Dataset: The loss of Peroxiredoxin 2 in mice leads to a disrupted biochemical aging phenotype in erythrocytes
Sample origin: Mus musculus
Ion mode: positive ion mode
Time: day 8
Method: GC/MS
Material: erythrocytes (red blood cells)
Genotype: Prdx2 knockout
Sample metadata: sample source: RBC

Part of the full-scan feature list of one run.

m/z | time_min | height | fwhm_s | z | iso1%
251.5 | 16.15 | 6.3e4 | 2 | - | -
356.1 | 16.16 | 1.3e5 | 12 | - | -
195.1 | 16.16 | 9.7e4 | 2 | - | -
163.1 | 16.16 | 9.6e4 | 3 | - | -
266.4 | 16.16 | 8.3e4 | 3 | - | -
252.1 | 16.16 | 7.0e4 | 2 | - | -
328.1 | 16.16 | 7.3e4 | 2 | - | -
250.1 | 16.16 | 6.1e4 | 6 | - | -
146.6 | 16.17 | 2.1e5 | 1 | - | -
71.5 | 16.17 | 8.6e4 | 4 | - | -
188.9 | 16.17 | 7.7e4 | 1 | - | -
400.7 | 16.17 | 6.0e4 | 2 | - | -
117.0 | 16.17 | 1.1e5 | 1 | - | -
329.0 | 16.17 | 8.4e4 | 2 | - | -
313.2 | 16.17 | 7.8e4 | 1 | - | -
279.2 | 16.17 | 9.0e4 | 2 | - | -
354.5 | 16.17 | 6.4e4 | 2 | - | -
87.0 | 16.18 | 7.1e4 | 1 | - | -
284.1 | 16.18 | 6.8e4 | 3 | - | -
205.1 | 16.18 | 1.5e5 | 5 | - | -
204.1 | 16.18 | 8.6e4 | 3 | - | -
181.1 | 16.18 | 6.1e4 | 1 | - | -
266.1 | 16.19 | 8.0e4 | 7 | - | -
428.6 | 16.19 | 1.1e5 | 2 | - | -
103.1 | 16.19 | 8.6e4 | 3 | - | -
71.9 | 16.19 | 8.4e4 | 4 | - | -
416.1 | 16.19 | 7.2e4 | 2 | - | -
237.1 | 16.19 | 6.7e4 | 1 | - | -
367.3 | 16.19 | 6.3e4 | 2 | 1 | 37
118.6 | 16.20 | 7.8e4 | 2 | - | -
132.4 | 16.20 | 8.4e4 | 4 | - | -
95.4 | 16.21 | 7.8e4 | 2 | - | -
342.8 | 16.21 | 8.4e4 | 2 | - | -
278.3 | 16.21 | 8.4e4 | 1 | - | -
295.2 | 16.21 | 7.3e4 | 2 | - | -
190.0 | 16.22 | 7.9e4 | 1 | - | -
414.6 | 16.22 | 7.0e4 | 1 | - | -
120.2 | 16.22 | 6.3e4 | 1 | - | -
205.4 | 16.23 | 2.0e5 | 6 | - | -
278.8 | 16.23 | 6.0e4 | 3 | - | -
77.0 | 16.23 | 5.9e4 | 3 | - | -
89.0 | 16.24 | 7.3e4 | 2 | - | -
223.1 | 16.24 | 7.0e4 | 3 | 1 | 24
328.7 | 16.24 | 6.2e4 | 2 | - | -
179.2 | 16.24 | 7.0e4 | 1 | - | -
268.2 | 16.24 | 1.0e5 | 1 | - | -
71.3 | 16.24 | 7.6e4 | 2 | - | -
284.2 | 16.24 | 6.4e4 | 3 | - | -
190.3 | 16.25 | 6.2e4 | 2 | - | -
195.2 | 16.25 | 7.3e4 | 3 | - | -
145.9 | 16.26 | 1.0e5 | 2 | - | -
328.0 | 16.26 | 8.0e4 | 2 | - | -
338.7 | 16.27 | 7.2e4 | 2 | - | -
339.7 | 16.27 | 6.9e4 | 3 | - | -
324.3 | 16.27 | 6.8e4 | 2 | - | -
196.6 | 16.27 | 6.5e4 | 1 | - | -
71.8 | 16.27 | 7.5e4 | 2 | - | -
250.0 | 16.27 | 6.0e4 | 4 | - | -
222.2 | 16.28 | 8.2e4 | 5 | - | -
416.0 | 16.28 | 7.2e4 | 2 | - | -
165.1 | 16.28 | 7.0e4 | 2 | - | -
238.9 | 16.28 | 6.7e4 | 4 | - | -
189.5 | 16.28 | 6.2e4 | 3 | - | -
190.5 | 16.29 | 1.7e5 | 3 | - | -
266.7 | 16.29 | 1.1e5 | 2 | - | -
134.7 | 16.29 | 9.7e4 | 5 | - | -
176.2 | 16.29 | 9.7e4 | 2 | - | -
279.7 | 16.29 | 9.0e4 | 5 | - | -
87.1 | 16.29 | 7.2e4 | 1 | - | -
338.5 | 16.29 | 6.8e4 | 1 | - | -
340.2 | 16.30 | 1.2e5 | 1 | - | -
328.1 | 16.30 | 6.8e4 | 4 | - | -
103.2 | 16.30 | 6.5e4 | 2 | - | -
250.4 | 16.30 | 6.1e4 | 1 | - | -
249.1 | 16.30 | 1.5e5 | 5 | - | -
326.0 | 16.30 | 1.4e5 | 4 | - | -
218.9 | 16.30 | 6.7e4 | 3 | - | -
251.2 | 16.31 | 1.4e5 | 1 | - | -
415.1 | 16.31 | 1.4e5 | 2 | - | -
344.1 | 16.31 | 5.9e4 | 1 | - | -
283.1 | 16.31 | 2.5e5 | 27 | - | -
148.9 | 16.31 | 1.0e5 | 1 | - | -
401.1 | 16.31 | 8.1e4 | 2 | - | -
105.0 | 16.31 | 5.9e4 | 3 | - | -
55.1 | 16.31 | 7.6e4 | 4 | - | -
210.2 | 16.31 | 7.2e4 | 4 | - | -
115.2 | 16.31 | 6.0e4 | 1 | - | -
204.6 | 16.32 | 1.8e5 | 3 | - | -
339.1 | 16.32 | 7.5e4 | 3 | - | -
178.1 | 16.32 | 6.0e4 | 3 | - | -
162.1 | 16.32 | 6.0e4 | 1 | - | -
324.2 | 16.33 | 7.2e4 | 2 | - | -
417.1 | 16.33 | 7.0e4 | 2 | - | -
398.9 | 16.34 | 7.3e4 | 2 | - | -
219.2 | 16.34 | 9.8e4 | 2 | - | -
95.1 | 16.34 | 6.1e4 | 2 | - | -
197.4 | 16.35 | 6.2e4 | 3 | - | -
250.1 | 16.35 | 6.9e4 | 3 | - | -
204.2 | 16.36 | 9.7e4 | 2 | - | -
96.9 | 16.36 | 8.2e4 | 1 | - | -
278.9 | 16.36 | 7.8e4 | 3 | - | -
295.1 | 16.36 | 7.6e4 | 3 | 1 | 20
203.2 | 16.36 | 7.0e4 | 5 | - | -
105.2 | 16.36 | 6.4e4 | 1 | - | -
95.4 | 16.36 | 1.4e5 | 1 | - | -
197.1 | 16.36 | 1.2e5 | 3 | 1 | 23
250.8 | 16.36 | 9.5e4 | 3 | - | -
280.1 | 16.37 | 1.1e5 | 2 | - | -
354.5 | 16.37 | 8.5e4 | 2 | - | -
223.1 | 16.37 | 7.5e4 | 1 | - | -
71.5 | 16.37 | 6.9e4 | 4 | - | -
202.4 | 16.37 | 6.3e4 | 2 | - | -
428.8 | 16.37 | 1.1e5 | 2 | - | -
194.2 | 16.37 | 9.3e4 | 4 | - | -
248.7 | 16.37 | 8.2e4 | 1 | - | -
85.2 | 16.37 | 7.4e4 | 2 | - | -
204.9 | 16.38 | 1.6e5 | 1 | - | -
343.9 | 16.38 | 1.0e5 | 3 | - | -
78.2 | 16.38 | 6.2e4 | 2 | - | -
326.9 | 16.39 | 1.7e5 | 4 | - | -
102.9 | 16.39 | 7.1e4 | 7 | - | -
190.2 | 16.39 | 7.0e4 | 4 | - | -
269.3 | 16.39 | 6.1e4 | 4 | - | -
328.0 | 16.39 | 7.7e4 | 3 | - | -
117.0 | 16.39 | 6.9e4 | 4 | - | -
118.1 | 16.39 | 6.4e4 | 5 | - | -
255.3 | 16.39 | 6.2e4 | 1 | - | -
112.1 | 16.39 | 6.2e4 | 2 | - | -
146.1 | 16.39 | 9.4e4 | 3 | - | -
132.3 | 16.39 | 7.6e4 | 2 | - | -
128.5 | 16.40 | 1.0e5 | 2 | - | -
115.1 | 16.40 | 9.6e4 | 3 | - | -
95.0 | 16.40 | 8.8e4 | 1 | - | -
83.1 | 16.40 | 7.0e4 | 1 | - | -
129.1 | 16.40 | 1.7e5 | 2 | - | -
310.2 | 16.40 | 1.4e5 | 2 | - | -
253.1 | 16.40 | 9.7e4 | 2 | - | -
268.1 | 16.40 | 9.4e4 | 2 | - | -
121.0 | 16.40 | 7.0e4 | 2 | - | -
57.2 | 16.40 | 6.9e4 | 2 | - | -
81.0 | 16.41 | 7.9e4 | 2 | - | -
131.2 | 16.41 | 1.0e5 | 2 | - | -
339.4 | 16.41 | 7.5e4 | 3 | - | -
55.2 | 16.41 | 7.2e4 | 4 | - | -
355.1 | 16.41 | 2.1e5 | 4 | - | -
205.7 | 16.41 | 1.8e5 | 2 | - | -
266.4 | 16.41 | 1.2e5 | 2 | - | -
189.1 | 16.41 | 6.9e4 | 6 | - | -
96.7 | 16.42 | 9.8e4 | 4 | - | -
71.1 | 16.42 | 7.2e4 | 3 | - | -
219.0 | 16.42 | 6.8e4 | 3 | - | -
189.9 | 16.42 | 6.0e4 | 2 | - | -
264.6 | 16.42 | 9.9e4 | 2 | - | -
220.4 | 16.42 | 7.9e4 | 3 | - | -
114.9 | 16.43 | 6.0e4 | 3 | - | -
204.3 | 16.44 | 1.0e5 | 1 | - | -
149.3 | 16.44 | 9.7e4 | 2 | - | -
416.4 | 16.44 | 7.1e4 | 1 | - | -
315.1 | 16.44 | 6.4e4 | 1 | - | -
223.1 | 16.44 | 6.0e4 | 2 | - | -
250.6 | 16.44 | 1.0e5 | 2 | - | -
69.1 | 16.45 | 6.7e4 | 3 | - | -
210.1 | 16.45 | 9.6e4 | 3 | - | -
71.4 | 16.45 | 9.1e4 | 1 | - | -
239.1 | 16.45 | 7.4e4 | 3 | - | -
121.0 | 16.46 | 7.9e4 | 7 | - | -
118.7 | 16.46 | 6.7e4 | 3 | - | -
431.2 | 16.46 | 9.3e4 | 2 | - | -
279.5 | 16.46 | 8.8e4 | 2 | - | -
284.2 | 16.46 | 8.5e4 | 2 | - | -
356.1 | 16.47 | 1.1e5 | 4 | - | -
401.1 | 16.47 | 9.9e4 | 3 | - | -
266.1 | 16.47 | 7.9e4 | 3 | - | -
340.2 | 16.47 | 1.2e5 | 5 | - | -
58.7 | 16.47 | 7.6e4 | 2 | - | -
311.1 | 16.47 | 6.6e4 | 1 | - | -
135.4 | 16.47 | 6.1e4 | 2 | - | -
190.3 | 16.48 | 9.1e4 | 3 | - | -
269.1 | 16.49 | 7.1e4 | 2 | - | -
91.1 | 16.49 | 6.9e4 | 3 | - | -
250.2 | 16.49 | 6.8e4 | 4 | - | -
203.2 | 16.49 | 6.6e4 | 1 | - | -
115.1 | 16.49 | 6.1e4 | 4 | - | -
72.2 | 16.49 | 2.0e5 | 3 | - | -
430.1 | 16.49 | 1.4e5 | 5 | - | -
189.0 | 16.49 | 9.4e4 | 2 | - | -
122.1 | 16.49 | 7.0e4 | 1 | - | -
196.3 | 16.49 | 6.3e4 | 1 | - | -
205.6 | 16.50 | 1.3e5 | 1 | - | -
264.1 | 16.50 | 7.3e4 | 2 | - | -
328.0 | 16.50 | 9.4e4 | 4 | - | -
431.2 | 16.50 | 8.2e4 | 2 | - | -
329.1 | 16.50 | 7.9e4 | 2 | - | -
254.3 | 16.51 | 7.9e4 | 2 | - | -
85.2 | 16.51 | 6.0e4 | 2 | - | -
175.9 | 16.51 | 6.2e4 | 2 | - | -
194.0 | 16.51 | 8.7e4 | 1 | - | -
356.6 | 16.51 | 7.4e4 | 3 | - | -
503.2 | 16.51 | 6.1e4 | 5 | - | -
223.2 | 16.52 | 8.1e4 | 1 | - | -
